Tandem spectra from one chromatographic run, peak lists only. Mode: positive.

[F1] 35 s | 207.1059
peak_mz <- c(91.052, 103.055, 115.053, 116.058, 117.058, 118.063, 119.067, 130.064, 131.066, 132.080, 133.080, 142.065, 143.071, 144.079, 145.080, 146.059, 147.061, 159.089, 170.059, 171.062, 184.965, 188.072)
intensity <- c(9, 3, 27, 8, 25, 100, 16, 15, 6, 26, 3, 15, 56, 39, 5, 50, 9, 7, 16, 7, 3, 6)

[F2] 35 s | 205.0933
peak_mz <- c(91.052, 115.053, 116.049, 117.057, 118.063, 119.057, 130.065, 131.066, 132.080, 133.085, 142.065, 143.070, 144.079, 145.081, 146.059, 147.059, 159.089, 160.074, 170.060, 174.997, 188.065, 196.917)
intensity <- c(8, 13, 5, 15, 100, 6, 27, 2, 23, 3, 17, 38, 17, 4, 41, 7, 11, 4, 10, 2, 7, 3)

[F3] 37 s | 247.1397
peak_mz <- c(91.053, 103.055, 116.059, 117.033, 117.055, 117.069, 118.063, 119.069, 132.079, 135.046, 142.064, 143.071, 144.078, 145.022, 145.077, 146.059, 147.061, 160.074, 170.059, 171.062, 188.070, 189.074)
intensity <- c(5, 3, 3, 3, 3, 5, 63, 5, 3, 6, 8, 23, 35, 4, 2, 100, 11, 3, 16, 4, 39, 5)

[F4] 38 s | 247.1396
peak_mz <- c(91.053, 103.050, 115.053, 117.066, 118.064, 119.067, 128.046, 142.065, 143.071, 144.043, 144.079, 145.081, 146.059, 147.063, 155.058, 160.073, 163.035, 170.059, 171.063, 188.070, 189.079)
intensity <- c(3, 2, 4, 5, 57, 7, 1, 11, 20, 2, 36, 5, 100, 13, 2, 3, 2, 16, 2, 30, 3)

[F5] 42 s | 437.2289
peak_mz <- c(195.087, 200.982, 239.088, 273.108, 337.200, 339.221, 437.235)
intensity <- c(8, 5, 7, 5, 7, 10, 100)

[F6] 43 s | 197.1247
peak_mz <- c(83.060, 107.046, 109.025, 109.039, 110.070, 111.051, 111.072, 113.040, 119.045, 123.042, 124.043, 124.111, 138.064, 139.069, 153.062, 154.073, 168.926, 195.086, 197.129)
intensity <- c(6, 2, 3, 3, 33, 3, 3, 2, 2, 21, 3, 4, 100, 9, 3, 3, 2, 29, 3)

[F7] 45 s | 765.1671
peak_mz <- c(303.051, 317.083, 325.030, 331.100, 463.085, 463.141, 464.144, 465.146, 496.731, 598.035, 602.026, 619.125, 622.018, 633.148, 647.969, 677.950, 695.968, 721.958, 739.951)
intensity <- c(8, 11, 6, 13, 9, 100, 14, 9, 5, 5, 12, 6, 8, 6, 11, 8, 8, 24, 9)

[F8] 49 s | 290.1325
peak_mz <- c(84.081, 91.051, 93.068, 101.083, 105.033, 116.966, 119.048, 120.052, 122.100, 140.104, 150.087, 168.101, 169.104, 201.903, 202.106, 219.871, 272.127, 290.135)
intensity <- c(5, 11, 5, 5, 36, 6, 8, 5, 11, 7, 19, 100, 19, 5, 6, 5, 5, 29)

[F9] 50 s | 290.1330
peak_mz <- c(82.063, 91.051, 94.060, 100.077, 105.032, 106.034, 108.079, 119.049, 119.083, 122.095, 124.111, 125.114, 132.080, 135.065, 140.066, 150.089, 168.101, 169.104, 272.128)
intensity <- c(3, 2, 2, 1, 34, 1, 2, 10, 1, 5, 2, 1, 2, 2, 1, 13, 100, 14, 5)

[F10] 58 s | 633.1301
peak_mz <- c(177.004, 201.008, 219.017, 237.026, 303.049, 304.060, 324.020, 325.033, 326.045, 331.046, 331.098, 332.105, 337.187, 340.995, 377.017, 395.024, 419.027, 485.044, 487.091, 503.049, 622.035, 631.089)
intensity <- c(8, 8, 14, 8, 37, 8, 12, 17, 4, 5, 100, 14, 5, 9, 23, 20, 11, 10, 15, 10, 36, 8)

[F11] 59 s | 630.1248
peak_mz <- c(85.030, 129.050, 158.994, 185.007, 201.005, 203.017, 219.013, 303.048, 304.050, 305.060, 324.022, 325.030, 331.099, 340.991, 377.014, 395.028, 396.030, 401.013, 419.024, 485.035, 487.085, 503.045)
intensity <- c(9, 9, 10, 11, 10, 10, 33, 100, 15, 12, 20, 19, 97, 16, 33, 32, 9, 12, 23, 13, 11, 21)

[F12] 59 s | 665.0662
peak_mz <- c(216.977, 234.980, 339.215, 374.981, 387.959, 388.951, 391.982, 392.986, 401.942, 415.984, 416.980, 428.985, 444.020, 518.002, 519.014, 520.030, 540.004, 558.015, 602.019, 621.887, 622.029, 623.042)
intensity <- c(3, 5, 3, 4, 6, 5, 12, 10, 4, 5, 8, 6, 3, 5, 8, 5, 10, 4, 3, 4, 100, 9)

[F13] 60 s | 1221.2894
peak_mz <- c(147.062, 303.048, 304.051, 305.055, 465.018, 465.100, 466.096, 467.104, 611.154, 633.139, 837.116)
intensity <- c(2, 100, 18, 3, 1, 13, 3, 1, 2, 2, 1)

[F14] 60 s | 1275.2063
peak_mz <- c(331.103, 363.039, 374.973, 416.983, 417.991, 501.007, 503.031, 517.018, 518.025, 519.017, 520.028, 521.020, 633.137, 634.145, 655.999, 657.924, 658.003, 658.999, 660.007, 665.072, 666.086, 667.079)
intensity <- c(8, 6, 6, 11, 6, 6, 14, 9, 7, 97, 25, 25, 22, 11, 9, 7, 100, 48, 12, 48, 13, 12)

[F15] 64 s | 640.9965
peak_mz <- c(237.065, 455.988, 518.003, 540.007, 582.017, 601.914, 602.023, 603.033, 637.988)
intensity <- c(5, 10, 18, 11, 13, 7, 100, 13, 8)

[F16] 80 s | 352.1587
peak_mz <- c(120.080, 121.081, 132.076, 144.078, 146.059, 148.065, 156.995, 169.074, 170.058, 188.028, 188.069, 189.076, 205.095, 219.061, 229.926, 245.939, 247.924, 300.803)
intensity <- c(84, 9, 9, 8, 36, 6, 4, 4, 6, 5, 100, 18, 9, 4, 5, 4, 5, 4)

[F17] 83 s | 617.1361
peak_mz <- c(247.933, 287.037, 289.945, 291.941, 308.029, 331.096, 331.958, 333.145, 335.164, 355.189, 391.985, 393.961, 413.977, 415.972, 455.989, 457.973, 472.084, 476.005, 477.989, 540.004, 558.009, 617.144)
intensity <- c(18, 17, 27, 17, 17, 41, 13, 15, 26, 19, 18, 27, 22, 23, 36, 16, 20, 36, 38, 82, 50, 100)

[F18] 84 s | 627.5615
peak_mz <- c(204.973, 287.057, 288.066, 289.941, 291.947, 325.002, 360.985, 361.016, 362.015, 373.956, 379.041, 395.970, 479.992, 542.007, 543.008, 560.021, 621.963, 622.026, 623.033, 624.031, 625.035)
intensity <- c(5, 10, 5, 6, 6, 4, 5, 7, 5, 4, 10, 5, 9, 12, 4, 6, 4, 30, 5, 100, 35)

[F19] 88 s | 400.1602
peak_mz <- c(113.962, 115.960, 131.974, 133.971, 151.977, 165.001, 212.915, 221.107, 222.113, 247.121, 247.931, 265.944, 288.927, 311.945, 321.208, 329.954, 332.947, 352.201, 355.953, 373.962, 393.974, 397.958)
intensity <- c(4, 35, 6, 27, 7, 4, 4, 100, 8, 13, 10, 4, 4, 8, 4, 4, 4, 9, 8, 6, 6, 4)

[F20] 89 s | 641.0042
peak_mz <- c(173.015, 337.206, 350.966, 393.967, 455.986, 457.994, 477.984, 518.007, 582.023, 601.967, 602.026, 602.985, 603.035, 617.955, 619.966, 637.980, 641.003)
intensity <- c(4, 4, 4, 4, 4, 4, 4, 6, 16, 7, 100, 5, 17, 4, 5, 9, 6)

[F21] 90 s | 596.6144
peak_mz <- c(110.069, 127.085, 143.118, 167.084, 213.089, 262.126, 263.138, 264.142, 286.997, 287.055, 288.054, 301.141, 310.141, 312.146, 350.143, 381.194, 415.114, 415.212, 421.183, 464.210, 501.979, 576.383)
intensity <- c(12, 13, 6, 6, 12, 7, 37, 5, 5, 100, 26, 9, 7, 5, 5, 6, 6, 8, 12, 7, 6, 16)

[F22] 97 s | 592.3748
peak_mz <- c(112.074, 124.111, 127.087, 145.098, 155.076, 157.105, 161.130, 213.087, 227.112, 253.196, 255.207, 263.139, 331.172, 337.192, 435.288, 464.228, 546.347, 574.372, 575.378, 576.389, 577.393, 592.379)
intensity <- c(14, 2, 2, 3, 3, 3, 5, 2, 2, 6, 5, 5, 3, 2, 2, 2, 2, 20, 5, 100, 34, 4)

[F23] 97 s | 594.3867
peak_mz <- c(100.074, 112.074, 121.098, 124.110, 140.107, 157.102, 161.130, 225.162, 253.196, 255.214, 256.221, 271.210, 287.057, 435.268, 574.374, 575.373, 576.388, 577.393, 578.398, 579.403)
intensity <- c(1, 14, 1, 3, 2, 1, 2, 1, 3, 4, 1, 1, 1, 2, 8, 3, 100, 38, 10, 1)

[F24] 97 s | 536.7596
peak_mz <- c(97.025, 112.074, 124.112, 127.039, 133.098, 145.049, 149.094, 159.115, 161.134, 253.191, 255.218, 256.209, 336.177, 414.336, 415.337, 457.216, 479.129, 527.260, 527.765, 528.267, 528.768, 529.265)
intensity <- c(5, 32, 7, 6, 6, 17, 7, 6, 5, 5, 6, 4, 5, 39, 11, 7, 4, 6, 100, 53, 25, 9)

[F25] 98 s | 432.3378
peak_mz <- c(81.072, 112.076, 112.109, 113.076, 124.107, 140.110, 157.013, 157.107, 161.132, 216.119, 216.148, 224.035, 253.199, 273.216, 274.222, 317.242, 385.309, 412.325, 414.337, 415.340, 416.333, 417.353)
intensity <- c(3, 17, 3, 3, 3, 2, 2, 2, 6, 4, 2, 3, 3, 3, 5, 2, 3, 3, 100, 37, 4, 2)

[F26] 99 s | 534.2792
peak_mz <- c(84.078, 97.028, 112.075, 115.041, 124.111, 127.035, 133.049, 145.047, 149.093, 157.102, 161.129, 163.058, 253.195, 414.337, 415.341, 446.733, 456.201, 457.201, 479.138, 527.762, 528.271, 528.767)
intensity <- c(8, 9, 44, 8, 7, 5, 5, 16, 7, 7, 8, 8, 7, 39, 18, 6, 6, 6, 7, 100, 34, 13)

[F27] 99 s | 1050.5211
peak_mz <- c(167.090, 326.120, 334.154, 431.328, 622.026, 891.848, 1030.499, 1031.521, 1032.407, 1032.538, 1033.550, 1034.536, 1035.537, 1036.538, 1048.523)
intensity <- c(3, 3, 3, 3, 4, 3, 3, 4, 4, 100, 39, 16, 4, 3, 3)

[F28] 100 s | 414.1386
peak_mz <- c(81.066, 103.036, 126.091, 172.095, 178.065, 198.036, 219.093, 221.107, 222.110, 240.043, 247.123, 248.125, 269.078, 295.091, 366.180, 367.182)
intensity <- c(1, 1, 1, 6, 1, 1, 1, 100, 13, 2, 13, 3, 4, 2, 9, 2)

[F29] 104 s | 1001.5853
peak_mz <- c(84.044, 91.051, 107.047, 120.066, 133.059, 136.074, 137.078, 171.070, 181.097, 182.095, 223.107, 226.128, 227.121, 244.090, 292.133, 373.133, 379.163, 622.035, 928.800, 933.159, 975.793, 989.794)
intensity <- c(9, 4, 4, 6, 8, 100, 15, 5, 8, 4, 6, 4, 5, 13, 4, 4, 4, 5, 4, 4, 5, 5)

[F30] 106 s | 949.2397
peak_mz <- c(167.038, 207.064, 208.069, 209.068, 275.081, 303.004, 303.049, 304.052, 304.082, 321.089, 397.058, 451.111, 465.101, 479.110, 507.092, 519.102, 525.101, 603.111, 621.122, 622.132, 639.135, 640.134)
intensity <- c(9, 55, 8, 9, 6, 5, 100, 13, 5, 7, 7, 6, 5, 6, 9, 8, 5, 23, 14, 9, 14, 8)

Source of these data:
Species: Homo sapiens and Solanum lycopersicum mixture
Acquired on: maXis
Material: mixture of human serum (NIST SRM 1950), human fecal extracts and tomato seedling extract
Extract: 70/30 methanol/water, SPE Oasis HLB
Serum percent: 75
Study: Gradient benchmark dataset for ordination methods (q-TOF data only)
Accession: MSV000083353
